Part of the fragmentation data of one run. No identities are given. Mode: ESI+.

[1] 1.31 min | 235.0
235.0 62
223.9 32
218.9 48
216.9 100
209.9 30
208.2 33
206.0 31
198.9 47
180.9 30
166.9 27
157.9 29
152.0 28
137.9 40
130.3 27
129.0 27
122.9 27
121.0 31
81.0 28

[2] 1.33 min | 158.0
152.9 42
143.0 100
137.5 33
135.0 29
134.9 41
134.7 28
134.0 77
129.0 26
125.0 31
120.9 27
116.9 30
116.0 50
107.0 72
98.0 46
89.9 28
89.4 28
89.0 80
67.3 27

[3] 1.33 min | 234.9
234.9 100
216.9 50
208.9 43
200.9 27
199.0 25
198.9 29
181.9 21
175.9 25
168.9 22
140.5 20
132.9 20
132.4 20
127.3 20
123.0 20
116.9 20
116.3 21
101.4 20
73.0 25

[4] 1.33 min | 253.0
253.0 27
241.9 22
236.9 34
235.9 24
234.9 81
233.9 17
216.9 100
210.9 18
208.9 19
198.9 71
198.2 18
197.6 17
180.9 18
169.5 20
168.9 18
139.0 17
129.2 18
74.9 17

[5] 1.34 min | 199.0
193.0 39
180.9 30
177.0 52
175.0 100
159.0 50
153.0 38
151.0 31
141.1 31
141.0 40
139.9 35
139.0 71
136.0 34
122.9 37
122.0 33
121.0 30
116.9 31
93.1 30
65.0 31

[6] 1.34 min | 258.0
238.4 49
234.9 93
222.4 70
218.9 48
216.9 100
200.9 95
200.4 58
199.1 46
198.9 46
194.9 48
185.5 50
181.9 68
169.0 51
162.9 51
155.0 52
125.0 55
91.8 57
84.0 48

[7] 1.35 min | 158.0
143.5 35
143.0 40
135.0 41
134.9 100
134.5 36
134.0 63
129.0 45
127.0 41
125.0 90
124.0 38
121.6 33
121.0 43
116.9 49
116.0 38
107.0 52
99.5 40
98.0 69
89.0 46

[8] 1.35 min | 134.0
134.0 65
116.9 78
116.0 39
109.5 100

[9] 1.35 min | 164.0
164.0 26
158.0 24
157.0 20
155.0 30
146.1 23
145.0 28
143.0 34
137.0 25
134.0 96
126.0 27
125.5 32
125.0 100
116.0 24
107.0 25
98.0 29
89.0 29
83.3 22
78.0 25

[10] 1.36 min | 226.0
220.9 15
215.0 35
200.9 35
193.9 36
191.9 41
191.4 48
175.0 69
167.0 100
164.5 41
157.0 29
148.9 38
146.9 55
141.0 37
121.0 65
98.0 34
96.8 39
85.8 42
58.8 31

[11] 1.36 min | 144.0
134.0 100
125.0 66
117.3 18
116.9 94
116.0 55
107.0 48

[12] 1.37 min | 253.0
252.9 25
235.9 18
234.9 59
219.9 17
218.9 23
216.9 35
211.5 19
199.9 17
198.9 100
181.9 18
180.9 23
132.9 29
118.8 17
116.9 17
113.0 17
99.1 17
93.7 21
86.0 17

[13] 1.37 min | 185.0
175.0 47
173.0 38
171.0 29
155.5 30
143.0 62
137.4 30
136.9 40
134.9 47
134.0 69
127.9 39
125.0 100
121.0 32
116.5 33
116.0 29
116.0 34
108.5 36
102.0 29
98.0 76

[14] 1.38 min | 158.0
152.9 35
143.0 59
142.9 36
138.9 51
134.9 69
134.7 44
134.0 42
134.0 100
127.0 33
125.5 36
125.0 33
116.9 57
116.0 70
107.5 42
107.0 63
104.9 38
98.5 34
98.0 37

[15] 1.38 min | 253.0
253.0 23
248.4 15
236.9 19
234.9 100
217.9 18
216.9 61
198.9 46
194.4 16
187.3 17
186.9 15
185.9 17
183.9 15
182.9 15
180.9 14
169.9 14
147.9 14
111.8 17
75.0 14

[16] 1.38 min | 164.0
155.0 30
143.5 45
143.0 40
135.0 43
134.5 31
134.0 100
125.0 32
121.0 23
118.9 34
116.9 34
116.5 34
116.0 30
109.7 28
107.2 9
99.0 29
98.0 29
89.5 38
89.0 30

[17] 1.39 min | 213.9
193.9 51
182.1 43
155.0 48
146.0 41
145.5 42
135.5 48
135.0 57
134.9 47
134.5 100
128.9 57
121.0 43
112.9 47
108.0 52
107.0 41
100.0 40
98.0 41
89.0 46
52.9 42

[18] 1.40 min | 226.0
208.0 34
194.7 38
187.0 34
185.0 34
178.9 31
171.0 47
167.0 32
157.0 70
155.9 45
154.9 34
139.0 100
136.9 32
132.9 33
132.9 30
121.0 42
105.0 48
85.4 41
51.6 34

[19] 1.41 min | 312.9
299.9 19
296.9 29
296.9 18
294.9 64
281.3 21
277.9 26
276.9 100
258.9 70
254.4 21
228.9 17
221.9 23
216.2 22
212.9 18
196.9 18
192.5 20
175.0 21
168.9 17
108.7 19

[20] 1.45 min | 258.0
249.1 44
236.9 100
235.0 44
222.9 62
219.0 49
213.9 59
211.5 53
200.9 47
198.9 53
196.9 59
194.9 44
181.5 59
165.0 56
165.0 64
162.9 50
139.1 46
134.9 47
134.0 59

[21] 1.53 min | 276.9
268.4 53
255.0 53
253.0 61
236.9 48
235.0 100
200.9 49
198.9 57
198.9 94
194.9 50
191.0 47
165.9 57
155.9 51
154.1 47
152.9 53
134.9 47
128.9 48
115.1 46
106.9 47

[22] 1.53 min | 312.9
312.9 49
299.9 65
295.9 74
294.9 92
286.9 57
283.4 44
278.9 86
276.9 100
263.9 88
262.9 42
258.9 61
240.9 40
227.9 49
196.9 39
195.0 42
158.1 39
124.1 39
102.9 38

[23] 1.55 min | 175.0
175.0 86
169.0 16
159.0 17
158.0 18
157.0 49
148.4 18
147.0 25
143.0 24
138.9 100
137.0 16
136.9 14
127.9 21
122.9 20
120.9 17
116.5 20
107.5 21
94.4 20
61.0 15

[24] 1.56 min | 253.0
252.9 25
237.0 16
235.9 16
235.0 100
223.9 17
216.9 65
208.4 16
204.9 15
204.4 15
199.0 19
198.9 68
191.9 18
182.9 14
180.9 20
177.9 30
66.9 16
56.0 17
50.8 14

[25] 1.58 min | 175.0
175.0 94
173.0 42
160.0 48
158.0 38
157.0 69
155.5 33
145.0 43
143.5 33
143.0 40
141.0 92
138.9 100
136.0 36
134.5 44
134.0 34
111.7 34
109.2 34
93.0 41
81.0 38

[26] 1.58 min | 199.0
177.0 49
175.0 47
175.0 72
159.0 54
157.0 63
147.1 53
146.7 59
141.0 85
140.0 52
139.0 100
134.3 43
127.6 45
122.9 100
114.3 48
93.2 51
81.1 51
74.1 42
52.9 43

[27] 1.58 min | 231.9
216.9 85
214.9 81
206.9 81
194.9 62
186.9 96
180.9 75
176.9 100
174.6 69
173.4 75
171.0 63
165.9 85
165.0 63
136.9 90
134.9 77
132.9 71
87.2 98
53.5 69
47.2 65

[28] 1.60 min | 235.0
234.9 72
217.9 38
216.9 100
212.9 51
200.9 39
192.0 45
187.0 53
185.0 49
182.9 41
180.9 47
178.9 48
165.9 38
157.4 41
153.3 35
125.9 47
123.0 35
89.6 51
87.8 48

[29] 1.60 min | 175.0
175.0 93
163.9 29
157.0 100
144.0 46
143.0 37
139.9 29
139.0 82
134.0 29
122.9 31
116.9 31
108.7 29
107.0 37
99.0 31
95.5 28
92.7 27
65.6 29
53.8 38
50.6 27

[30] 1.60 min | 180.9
171.0 35
168.9 32
164.4 16
158.0 46
137.0 42
134.9 100
108.6 34
101.9 36
100.9 40
98.5 37
98.0 51
54.7 35

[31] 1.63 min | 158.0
153.0 26
152.0 22
144.0 20
143.0 29
135.0 20
134.9 61
134.0 100
125.0 43
118.9 14
118.0 27
116.9 21
116.0 22
107.5 22
106.9 23
98.0 30
89.0 23
72.5 16
46.8 18

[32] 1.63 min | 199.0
199.0 23
177.0 23
176.0 23
175.0 57
173.0 27
159.0 43
157.0 100
156.4 26
145.9 30
141.0 37
139.0 84
134.9 28
123.0 43
119.4 25
116.9 33
100.3 28
77.2 26
66.6 33

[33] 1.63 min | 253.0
253.0 39
235.0 100
217.9 26
217.4 19
216.9 98
209.9 20
208.9 27
205.0 18
203.9 22
200.9 26
198.9 46
187.0 18
185.9 23
183.9 33
180.9 18
134.9 21
111.0 20
57.9 22

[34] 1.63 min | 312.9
299.9 65
295.9 50
294.9 98
292.4 49
290.9 52
279.9 49
277.9 61
276.9 100
261.9 61
260.9 96
258.9 60
258.9 77
249.3 63
236.9 53
232.9 55
191.8 61
157.9 61
126.0 49

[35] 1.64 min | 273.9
248.9 53
247.1 47
246.0 48
235.0 100
216.9 89
199.0 46
194.9 49
186.9 75
185.9 47
181.9 57
176.9 45
165.9 61
155.9 59
153.0 45
116.9 47
112.6 54
89.0 55
54.6 69

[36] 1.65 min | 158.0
153.0 55
144.0 38
143.0 44
134.9 23
134.1 32
134.0 58
125.5 32
125.0 100
116.9 25
116.5 28
114.0 22
109.0 40
108.0 22
107.5 40
107.0 34
98.0 68
90.9 26
89.0 36

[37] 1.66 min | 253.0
236.9 22
236.0 18
234.9 100
219.9 17
217.9 19
216.9 29
208.9 19
205.3 21
200.9 25
198.9 77
198.7 16
197.9 16
185.0 16
183.9 26
167.9 15
161.0 17
157.0 19
134.9 17

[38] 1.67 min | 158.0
153.0 100
148.9 36
143.0 60
138.9 34
134.9 58
134.5 40
134.0 46
126.0 34
125.0 54
123.0 40
119.0 40
117.9 34
116.9 37
116.0 81
107.0 54
99.0 40
88.9 37
74.4 46

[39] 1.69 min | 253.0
239.9 17
235.9 21
234.9 80
230.9 17
216.9 36
216.6 14
208.9 16
199.9 16
198.9 100
194.9 15
180.9 24
154.4 14
148.5 14
137.1 18
105.3 16
73.8 14
70.6 15
59.9 16

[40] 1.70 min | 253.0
253.0 42
239.9 19
236.9 28
236.0 15
234.9 100
222.4 15
219.9 20
218.9 18
217.9 19
216.9 68
208.9 35
199.9 19
198.9 82
180.9 20
173.0 14
161.4 15
121.0 22
60.8 19

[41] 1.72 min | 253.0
253.0 21
235.0 17
234.9 100
232.9 15
217.9 24
216.9 31
212.9 14
208.9 35
201.9 15
199.9 16
198.9 74
192.2 18
187.5 14
180.9 30
154.8 15
147.6 15
139.0 26
84.2 18

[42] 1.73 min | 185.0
177.0 28
171.0 27
167.0 28
143.0 58
139.0 32
134.5 28
134.0 72
133.7 29
125.5 42
125.0 94
121.0 87
120.0 33
118.9 28
116.0 100
114.0 30
107.0 59
91.8 26
89.0 62

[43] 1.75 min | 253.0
253.0 32
239.9 13
236.9 17
235.9 18
235.0 100
231.0 14
230.9 17
216.9 44
200.9 16
199.9 29
198.9 79
186.9 15
181.9 17
167.9 16
163.1 14
146.0 13
105.0 14
83.5 14

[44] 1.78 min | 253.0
253.0 15
235.9 20
234.9 100
221.4 14
218.9 13
216.9 49
208.4 14
205.0 14
199.9 21
198.9 50
186.3 13
182.8 15
178.9 16
175.0 13
135.0 15
92.5 14
67.4 15
56.9 13

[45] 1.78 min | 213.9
173.0 40
166.0 31
164.0 37
159.0 30
155.0 59
152.0 33
143.0 47
139.0 57
135.0 35
134.9 33
134.0 100
125.0 36
117.5 35
116.0 35
109.0 35
98.0 36
90.0 35
89.5 32

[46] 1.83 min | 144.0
140.3 56
135.0 48
134.9 39
134.0 75
125.0 50
120.9 59
116.9 47
116.5 45
116.0 36
115.8 25
115.0 42
107.0 100
93.7 10
93.6 30
89.0 52
70.7 62

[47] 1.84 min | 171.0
171.0 20
155.0 21
152.9 25
143.0 27
136.9 22
134.9 100
134.7 18
134.0 57
131.9 32
127.7 23
125.5 27
116.9 92
108.0 31
92.2 20
81.8 26
78.5 21
57.8 30
56.3 21

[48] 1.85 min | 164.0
157.0 33
155.0 54
143.0 33
137.0 40
134.9 34
134.0 44
127.9 34
127.5 38
126.0 37
125.0 42
116.9 33
116.0 67
104.9 37
98.0 34
90.0 42
89.0 100
77.2 33
71.3 31

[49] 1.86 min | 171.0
156.6 15
153.0 54
143.0 26
138.9 26
137.9 18
135.9 17
134.9 36
134.0 49
130.0 20
125.0 29
124.9 21
116.9 100
116.0 17
107.0 36
98.0 26
77.4 17

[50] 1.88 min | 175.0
175.0 100
169.0 20
157.0 76
155.0 21
149.0 28
145.9 21
139.0 48
138.9 24
136.9 23
134.9 21
134.0 22
128.0 26
125.0 31
107.0 24
98.0 40
88.8 19
56.8 19
55.7 25

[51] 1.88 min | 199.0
176.0 34
175.0 62
159.0 32
158.0 31
157.0 78
153.0 36
141.0 31
139.9 57
139.0 100
121.0 31
121.0 38
116.0 30
108.3 43
94.2 31
86.2 33
84.4 36
56.2 34
45.0 29

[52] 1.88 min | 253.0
239.9 24
235.9 25
235.0 100
233.9 13
231.4 12
218.9 12
217.9 13
216.9 46
208.9 13
200.9 19
198.9 49
184.0 13
180.9 14
135.9 12
73.0 15
59.9 14
49.7 14
46.7 15

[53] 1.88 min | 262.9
262.9 46
260.9 50
259.1 42
237.0 46
235.0 100
226.9 70
216.9 39
216.0 38
215.4 39
208.9 43
200.9 46
198.9 89
193.1 51
150.9 38
146.0 46
102.5 41
77.8 48
64.7 56

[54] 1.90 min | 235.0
235.0 100
218.9 26
216.9 33
208.9 24
204.9 20
198.9 49
186.9 44
181.1 21
180.9 26
164.9 22
139.0 20
132.9 32
116.9 36
110.4 23
98.0 23
60.3 20
54.8 20
48.1 20

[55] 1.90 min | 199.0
177.0 47
176.0 21
175.0 62
168.9 26
159.0 42
157.0 100
153.0 25
142.0 22
139.9 22
139.0 56
138.8 26
128.0 20
122.9 54
121.0 42
120.9 22
116.9 21
107.0 21
51.0 26

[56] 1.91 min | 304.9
277.9 29
270.4 25
265.9 27
264.9 28
263.9 100
261.4 24
245.9 37
244.4 35
243.9 25
243.1 26
228.9 26
227.9 30
212.9 26
200.4 25
199.9 26
198.9 24
194.9 25
172.4 30

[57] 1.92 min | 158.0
153.0 33
146.1 29
143.0 62
142.3 32
139.0 31
134.0 66
125.5 28
125.0 96
116.9 31
116.0 100
107.0 41
100.0 34
99.1 32
98.0 56
89.0 61
85.4 30
73.1 29
56.2 29

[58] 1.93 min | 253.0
253.0 20
236.9 38
235.9 19
235.0 100
230.9 21
224.4 17
218.9 17
216.9 32
200.9 21
199.9 18
198.9 62
186.9 14
185.9 17
180.9 57
178.9 15
178.3 18
168.8 16
59.5 16

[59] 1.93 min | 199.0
177.0 30
175.0 70
171.0 23
159.0 55
157.0 100
139.0 43
136.9 24
134.9 24
134.4 23
120.9 21
116.9 25
116.0 27
109.4 22
102.4 21
82.5 21
70.1 22
68.5 24
64.7 21

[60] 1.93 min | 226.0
194.9 49
180.0 50
175.0 96
167.0 68
165.9 37
160.9 47
159.2 50
157.0 100
145.9 41
139.0 37
134.9 45
132.9 42
127.9 41
122.0 38
121.0 69
105.0 37
105.0 53
60.1 54

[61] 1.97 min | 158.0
153.0 40
144.0 31
143.0 68
138.9 31
137.4 34
135.0 31
134.0 85
130.8 30
127.0 29
126.8 32
125.5 44
125.0 100
124.9 28
116.0 28
116.0 63
108.0 27
107.0 50
98.0 40

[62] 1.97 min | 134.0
134.0 42
98.5 100
90.4 33

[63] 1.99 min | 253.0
253.0 36
237.0 13
236.9 20
235.9 13
235.0 100
229.5 13
218.9 17
216.9 42
208.9 23
198.9 49
180.9 14
178.9 13
176.9 12
176.5 13
175.9 12
147.0 15
127.3 17
110.4 13

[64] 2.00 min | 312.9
300.9 33
299.9 32
294.9 51
290.9 59
288.9 32
278.9 36
276.9 39
276.9 79
269.9 34
261.9 34
258.9 100
258.4 34
242.9 39
242.9 32
225.9 33
219.9 33
201.9 42
127.6 32

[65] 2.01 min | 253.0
240.9 21
237.0 21
235.0 100
216.9 69
209.9 18
207.4 20
205.3 20
198.9 40
198.9 24
191.9 22
173.0 34
158.9 18
147.7 18
147.5 20
138.3 24
56.0 19
51.7 18
49.8 17

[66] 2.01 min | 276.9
253.0 41
237.0 36
235.0 58
230.9 41
218.9 35
217.0 40
216.9 32
212.9 27
199.0 40
199.0 30
198.9 49
196.9 38
194.9 34
184.9 28
167.9 28
153.0 25
134.9 100
95.1 33

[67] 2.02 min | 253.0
253.0 11
236.9 11
235.9 11
234.9 100
221.9 10
219.0 8
218.9 21
217.9 19
216.9 47
208.9 10
201.9 9
200.9 9
198.9 64
180.9 21
175.0 10
168.9 9
121.0 9
113.2 9

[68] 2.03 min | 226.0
194.4 38
193.0 43
186.0 39
185.0 49
177.9 50
175.0 36
168.9 34
167.9 35
167.0 45
157.0 100
140.0 37
139.0 44
139.0 39
123.0 36
98.6 41
98.0 34
71.5 39
67.8 39

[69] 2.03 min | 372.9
372.9 39
357.9 36
354.9 100
342.4 40
338.9 37
336.9 37
333.9 38
321.0 36
312.4 45
284.4 53
281.6 47
276.3 51
275.4 45
210.9 39
196.0 38
164.2 34
103.1 39
51.4 34

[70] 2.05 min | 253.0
239.9 24
236.9 28
235.9 49
234.9 100
232.9 22
221.9 25
218.9 41
216.9 62
213.9 27
208.9 33
199.9 31
198.9 79
193.9 23
180.9 34
167.9 24
165.5 24
134.9 22
67.3 24

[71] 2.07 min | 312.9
312.9 47
294.9 100
278.9 30
277.9 36
276.9 94
273.9 32
266.9 36
261.9 30
259.9 37
258.9 75
255.9 32
246.4 47
244.7 30
227.9 30
222.9 41
194.4 31
128.8 36
67.9 30

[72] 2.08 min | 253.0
253.0 20
234.9 100
216.9 62
200.9 22
199.9 22
199.0 16
198.9 60
183.9 14
182.9 16
177.9 16
176.5 21
163.9 14
146.0 14
132.9 18
111.4 15
97.2 15
96.3 15
63.5 14

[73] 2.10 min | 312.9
311.2 37
297.9 48
295.9 35
294.9 100
293.0 40
278.9 35
276.9 87
269.9 38
258.9 51
257.2 40
241.9 35
241.4 47
232.7 36
215.9 38
215.0 35
209.9 37
196.9 41
88.6 44

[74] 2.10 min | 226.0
210.2 44
201.0 71
191.9 58
185.0 52
182.0 57
176.7 43
175.0 100
173.9 57
167.9 47
166.9 50
161.1 61
157.0 40
143.5 71
139.0 61
120.9 64
116.9 57
102.1 44
59.1 61

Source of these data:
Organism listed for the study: Actinomyces
MS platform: maXis
Data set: ICBG Stuffs Upload
Accession: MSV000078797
